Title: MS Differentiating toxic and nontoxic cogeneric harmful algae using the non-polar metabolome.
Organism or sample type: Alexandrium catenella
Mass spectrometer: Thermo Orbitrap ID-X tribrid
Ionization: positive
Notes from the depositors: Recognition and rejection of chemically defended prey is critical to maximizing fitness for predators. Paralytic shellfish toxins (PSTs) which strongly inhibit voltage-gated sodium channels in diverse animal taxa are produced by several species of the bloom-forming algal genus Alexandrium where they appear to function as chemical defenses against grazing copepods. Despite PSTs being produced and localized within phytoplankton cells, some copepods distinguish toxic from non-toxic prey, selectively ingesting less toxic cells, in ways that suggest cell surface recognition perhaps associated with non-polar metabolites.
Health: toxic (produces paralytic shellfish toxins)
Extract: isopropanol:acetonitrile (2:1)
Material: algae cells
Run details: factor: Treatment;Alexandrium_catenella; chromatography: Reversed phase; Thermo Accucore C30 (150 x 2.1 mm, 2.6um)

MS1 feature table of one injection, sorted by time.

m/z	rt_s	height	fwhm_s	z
907.643	377	8.0e5	18	1
876.671	378	9.8e5	3	-
906.630	379	6.3e5	7	-
925.488	379	1.2e6	4	1
943.499	380	4.1e6	4	1
959.494	380	3.7e6	4	1
970.749	380	1.7e6	7	1
686.572	380	1.7e6	5	1
874.656	380	1.5e6	13	1
1110.854	380	1.2e6	4	1
984.765	380	1.1e6	6	1
944.734	380	1.1e6	7	1
948.729	380	9.0e5	13	1
972.729	380	8.8e5	6	1
984.786	380	7.2e5	5	1
958.750	380	6.5e5	8	-
894.682	380	5.8e5	11	-
824.698	380	5.6e5	4	1
908.755	380	4.8e6	4	1
838.677	380	3.1e6	4	1
922.771	380	3.0e6	3	1
866.708	380	2.0e6	4	1
843.632	380	7.6e5	4	1
900.672	381	3.0e6	7	1
928.703	381	2.1e6	7	1
900.729	381	1.6e6	4	1
1571.053	381	1.2e6	4	1
905.627	381	9.8e5	7	-
774.625	381	7.9e5	6	1
844.703	381	7.0e5	9	1
802.656	381	6.2e5	5	1
724.609	381	6.0e5	15	-
966.739	381	1.7e6	4	1
1022.802	381	1.5e6	4	1
938.708	382	2.4e6	4	1
876.671	382	7.3e5	2	-
905.706	382	6.4e5	9	-
1008.786	382	2.8e6	4	1
992.755	382	1.8e6	4	1
480.514	382	1.6e6	5	1
943.663	382	7.5e5	4	1
969.679	382	6.6e5	4	1
1034.802	383	3.2e6	4	1
964.724	383	2.6e6	4	1
1048.818	383	2.0e6	5	1
696.578	384	9.6e5	10	1
906.661	384	3.8e6	4	1
883.585	384	1.7e6	4	1
948.708	384	1.0e6	4	1
893.670	384	5.6e5	4	-
966.572	385	2.5e6	4	-
989.561	385	1.1e6	4	1
962.724	385	6.8e5	4	1
1054.684	385	5.3e6	4	1
1068.700	385	4.2e6	4	1
1070.823	385	2.2e6	4	1
970.580	385	1.6e6	4	1
1092.738	385	8.1e5	3	1
907.522	385	7.2e5	4	1
936.786	386	6.1e5	3	1
1030.749	386	5.8e5	19	1
948.786	386	1.4e6	4	1
906.739	386	1.4e6	4	1
904.703	386	1.2e6	10	-
852.693	386	9.9e5	5	1
1072.760	386	9.0e5	9	1
857.648	386	8.7e5	4	1
854.630	386	7.1e5	6	1
962.802	386	6.3e5	3	1
506.530	386	5.6e5	3	1
832.241	387	1.8e6	4	1
878.708	387	1.7e6	4	1
883.664	387	1.5e6	3	1
413.266	387	7.7e5	8	1
948.729	387	5.9e5	4	-
1160.003	387	9.1e5	3	1
1162.886	387	8.1e5	5	1
1028.734	387	8.1e5	6	1
925.653	387	5.7e5	6	1
591.496	388	1.5e6	4	1
586.541	388	1.4e6	3	1
972.765	388	7.8e5	7	1
960.786	388	6.6e5	3	1
952.672	388	6.2e5	12	-
1094.753	388	6.1e5	4	1
1186.018	389	2.4e6	3	1
890.708	389	1.0e6	4	1
888.671	389	9.1e5	4	1
1066.755	389	8.3e5	4	1
1022.744	389	5.6e5	13	-
1181.063	389	5.6e5	4	1
577.519	389	2.0e6	4	1
722.593	389	9.4e5	8	1
554.598	389	7.1e5	4	1
640.588	389	6.2e5	3	1
685.499	389	6.1e5	5	-
610.661	390	4.0e6	4	1
748.609	390	1.8e6	6	1
923.717	390	1.8e6	14	-
940.723	390	1.7e6	7	1
876.672	390	1.5e6	7	-
1207.079	390	1.3e6	3	1
1104.063	390	5.9e5	3	1
738.603	390	3.5e6	4	1
872.698	390	8.3e5	7	-
948.719	390	7.2e5	8	-
743.559	390	6.0e5	5	1
951.668	391	9.6e5	11	-
1056.765	391	5.7e5	7	1
902.687	391	3.6e6	8	1
922.714	391	2.9e6	14	-
1238.050	391	2.3e6	3	1
643.527	391	2.2e6	3	1
535.556	391	1.5e6	4	1
907.643	391	1.1e6	7	-
975.748	391	1.0e6	8	-
838.677	391	8.9e5	3	1
903.563	391	8.5e5	4	1
173.448	391	7.0e5	6	-
339.289	391	6.9e5	5	-
636.677	391	6.7e5	4	-
816.614	391	5.7e5	5	-
764.619	392	3.2e6	4	1
864.693	392	2.1e6	4	1
948.786	392	1.2e6	4	1
603.535	392	1.1e6	4	1
736.609	392	9.7e5	6	1
950.744	392	8.8e5	8	-
1773.403	392	7.0e5	3	1
892.724	392	6.9e5	4	1
1264.065	392	6.8e5	3	1
622.661	392	6.4e5	4	1
806.687	392	6.4e5	4	-
934.770	392	1.9e6	4	1
895.621	392	1.7e6	3	1
918.698	392	1.6e6	3	1
954.718	392	1.0e6	5	-
1304.882	392	9.1e5	4	1
936.728	392	8.0e5	4	1
173.449	392	5.8e5	8	-
774.625	393	1.2e6	4	1
688.609	393	6.3e5	5	-
879.600	393	8.9e5	3	1
962.744	393	8.5e5	4	1
1006.807	393	7.1e5	3	1
814.619	393	6.8e5	6	1
1004.734	393	6.5e5	6	1
935.673	393	6.5e5	4	1
826.713	394	1.8e6	3	1
832.703	394	1.4e6	4	1
790.656	394	9.5e5	3	1
840.671	394	9.3e5	4	1
742.656	394	7.1e5	3	1
1121.727	394	6.9e5	2	1
828.672	394	6.8e5	4	-
973.509	394	6.5e5	3	1
846.718	394	5.9e5	4	1
908.677	395	3.1e6	4	1
947.716	395	2.5e6	18	-
885.601	395	1.6e6	4	1
950.723	395	1.4e6	3	1
800.640	395	1.4e6	5	1
964.739	395	1.2e6	3	1
768.672	395	8.8e5	4	1
978.776	395	7.0e5	4	1
805.596	395	5.8e5	3	1
932.695	395	2.2e6	4	1
762.625	395	2.2e6	6	1
788.640	395	1.1e6	4	1
892.645	395	1.1e6	4	1
866.687	395	7.3e5	4	1
1112.870	396	1.1e6	4	1
1042.807	396	7.6e5	9	1
1096.839	396	6.9e5	4	1
885.737	396	6.6e5	4	-
875.696	396	6.2e5	2	-
870.719	396	6.1e5	5	1
898.750	396	5.9e5	4	1
986.802	396	1.2e6	3	1
832.645	396	1.2e6	3	1
809.569	396	8.5e5	3	1
1090.755	396	7.3e5	3	1
874.692	396	5.6e5	3	-
916.724	397	1.7e6	4	1
1000.817	397	8.3e5	4	1
884.734	397	5.8e5	6	-
748.567	397	1.5e6	4	1
977.684	397	1.3e6	8	1
1204.932	397	1.3e6	3	1
1194.785	398	4.3e6	4	1
928.760	398	2.7e6	3	1
886.713	398	1.5e6	6	1
995.774	398	2.3e6	4	1
971.695	398	2.0e6	3	1
807.593	398	1.3e6	3	2
798.640	399	3.8e6	6	1
1020.786	399	2.6e6	3	1
997.710	399	1.5e6	3	1
1369.821	399	8.7e5	4	1
1048.818	399	6.7e5	4	1
914.687	400	1.5e6	4	1
822.682	400	1.4e6	4	1
862.713	400	1.2e6	4	1
874.708	400	9.1e5	9	-
790.656	400	7.7e5	4	-
1386.848	400	6.9e5	4	1
967.616	400	6.9e5	3	1
918.682	400	6.7e5	5	-
862.656	400	6.5e5	3	1
764.640	400	6.2e5	12	1
1582.138	400	6.0e5	4	1
1599.084	400	3.5e6	4	1
920.698	400	2.1e6	5	-
1099.709	400	1.5e6	3	1
932.733	400	1.1e6	3	-
1148.870	400	9.7e5	3	1
940.703	400	9.2e5	3	1
1121.691	400	5.7e5	3	-
946.713	401	4.0e6	16	-
800.604	401	2.3e6	4	-
786.588	401	1.6e6	3	1
772.573	401	1.6e6	4	1
814.620	401	1.4e6	4	-
984.765	401	1.1e6	5	1
1188.850	401	6.7e5	4	1
904.703	401	3.7e6	4	1
930.718	401	2.8e6	17	1
900.708	401	2.2e6	3	1
858.661	401	1.9e6	3	1
914.723	401	1.3e6	2	-
740.640	401	1.1e6	5	1
1120.769	401	1.0e6	4	1
970.771	401	1.0e6	4	-
835.585	401	9.9e5	3	1
750.559	401	9.1e5	29	1
976.739	402	5.3e6	3	1
872.698	402	4.2e6	8	1
906.260	402	4.0e6	3	1
990.755	402	3.6e6	3	1
911.616	402	2.9e6	3	1
928.703	402	2.6e6	7	1
948.729	402	2.5e6	7	1
766.656	402	2.0e6	4	1
842.630	402	1.3e6	3	1
998.781	402	1.1e6	4	1
904.761	402	9.9e5	3	1
933.672	402	9.8e5	3	-
974.781	402	9.4e5	4	1
877.675	402	7.9e5	7	1
962.723	402	7.7e5	3	1
894.661	402	6.4e5	4	1
804.671	402	5.9e5	5	-
832.703	402	5.7e5	5	-
954.718	402	5.0e6	8	1
902.688	402	2.1e6	11	1
1024.796	402	1.5e6	6	1
852.729	402	1.5e6	3	1
762.625	402	1.1e6	3	-
858.718	402	8.5e5	3	-
806.687	402	8.4e5	4	1
994.722	402	6.0e5	2	1
1190.917	403	3.0e6	4	1
788.640	403	2.2e6	4	1
977.764	403	6.7e5	3	-
806.630	403	2.2e6	3	1
782.645	403	1.5e6	5	1
998.744	403	7.7e5	14	1
887.569	404	4.5e6	4	1
934.711	404	4.2e6	4	1
1026.776	404	2.3e6	4	1
1138.834	404	2.1e6	3	1
814.656	404	1.3e6	6	-
1289.864	404	1.3e6	4	1
846.682	404	8.6e5	6	1
776.640	404	8.4e5	4	1
593.598	405	3.8e6	3	1
680.703	405	2.8e6	4	1
1787.418	405	2.4e6	3	1
920.755	405	2.3e6	3	1
694.719	405	2.2e6	4	1
1118.787	405	2.0e6	3	1
1761.403	405	1.8e6	3	1
1238.866	405	1.5e6	3	1
1407.005	405	1.2e6	3	1
930.661	405	9.0e5	4	1
1098.855	405	8.2e5	3	-
1255.892	405	5.6e5	3	1
950.802	405	5.2e6	4	1
856.645	405	2.3e6	3	1
897.680	405	1.6e6	3	1
812.698	405	1.3e6	3	-
813.701	405	1.2e6	3	-
871.664	405	1.0e6	3	1
948.786	405	7.2e5	3	1
1024.760	405	6.6e5	8	-
840.671	406	2.4e6	4	1
856.703	406	2.3e6	3	-
1001.541	406	1.1e6	3	1
872.734	406	8.9e5	4	1
805.675	406	7.4e5	5	-
830.685	406	7.3e5	3	-
1004.792	406	6.9e5	2	1
874.656	406	6.6e5	6	-
1022.753	406	6.3e5	4	-
818.630	406	6.0e5	3	-
858.719	406	5.9e5	4	1
819.633	406	5.8e5	3	-
1094.787	406	4.2e6	3	1
903.564	406	3.5e6	4	1
910.693	406	2.9e6	3	-
887.616	406	2.4e6	3	1
982.750	406	1.4e6	5	-
900.672	406	1.3e6	4	1
778.656	406	9.1e5	4	1
961.733	406	8.0e5	3	-
654.567	406	6.9e5	3	-
1748.291	406	6.1e5	3	-
938.723	406	5.9e5	3	-
966.754	407	4.8e6	3	1
802.656	407	2.6e6	4	1
880.724	407	1.8e6	3	1
1216.933	407	1.2e6	4	1
1385.047	407	1.1e6	3	1
1827.371	407	8.8e5	3	1
1120.800	407	7.3e5	6	1
856.703	407	3.3e6	6	1
906.740	407	3.3e6	3	1
1797.303	407	1.9e6	3	1
1332.913	407	1.8e6	3	1
804.671	407	1.4e6	4	-
830.687	407	1.1e6	5	-
884.733	407	1.0e6	4	-
1824.323	407	8.9e5	3	-
1044.823	407	8.8e5	6	-
958.692	407	7.8e5	6	-
844.645	407	5.8e5	3	-
854.687	408	4.4e6	4	1
988.739	408	3.6e6	3	1
876.729	408	3.2e6	4	1
924.730	408	3.1e6	8	1
978.755	408	2.1e6	3	1
970.771	408	1.9e6	8	1
906.719	408	1.9e6	10	1
942.739	408	1.7e6	4	1
954.776	408	1.3e6	5	1
1852.274	408	1.2e6	4	1
973.703	408	1.1e6	3	-
974.722	408	1.1e6	4	-
880.703	408	1.0e6	3	1
924.766	408	1.0e6	7	1
992.770	408	9.8e5	4	1
764.574	408	6.9e5	8	-
849.701	408	6.7e5	6	-
902.724	408	6.5e5	3	-
1000.796	408	6.1e5	4	-
920.677	408	3.1e6	4	1
854.745	408	2.1e6	3	1
915.749	408	2.0e6	3	-
944.755	408	2.0e6	4	1
766.656	408	1.7e6	4	1
898.714	408	1.7e6	7	1
173.449	408	1.4e6	6	-
996.823	408	1.4e6	3	1
508.545	408	1.2e6	4	-
988.818	408	1.1e6	6	1
975.727	408	1.1e6	5	1
509.549	408	7.1e5	3	-
919.744	409	2.0e6	6	-
173.448	409	1.3e6	9	-
953.605	409	1.0e6	4	-
1003.836	409	7.2e5	7	-
987.769	409	6.8e5	18	-
994.807	409	6.5e5	6	-
864.729	409	5.7e5	3	-
958.749	409	3.6e6	11	1
976.760	409	3.1e6	4	1
888.572	409	2.1e6	3	-
874.713	409	1.8e6	10	1
1149.758	409	1.1e6	3	1
1014.776	409	1.0e6	3	-
964.760	409	8.5e5	4	1
831.691	409	7.8e5	9	-
848.697	409	6.0e5	9	-
765.578	409	5.8e5	6	-
1170.818	410	3.4e6	3	1
931.701	410	1.6e6	4	-
1078.865	410	1.4e6	4	1
1285.016	410	1.3e6	4	1
955.700	410	7.4e5	4	1
790.656	410	6.4e5	11	-
886.713	410	5.8e5	7	-
1044.771	411	4.2e6	3	1
614.572	411	2.9e6	3	1
1009.769	411	1.7e6	4	1
1216.065	411	1.2e6	2	1
764.640	411	1.2e6	6	1
619.527	411	1.1e6	3	1
1104.880	411	1.0e6	3	1
1388.088	411	7.1e5	4	-
979.700	411	6.1e5	7	-
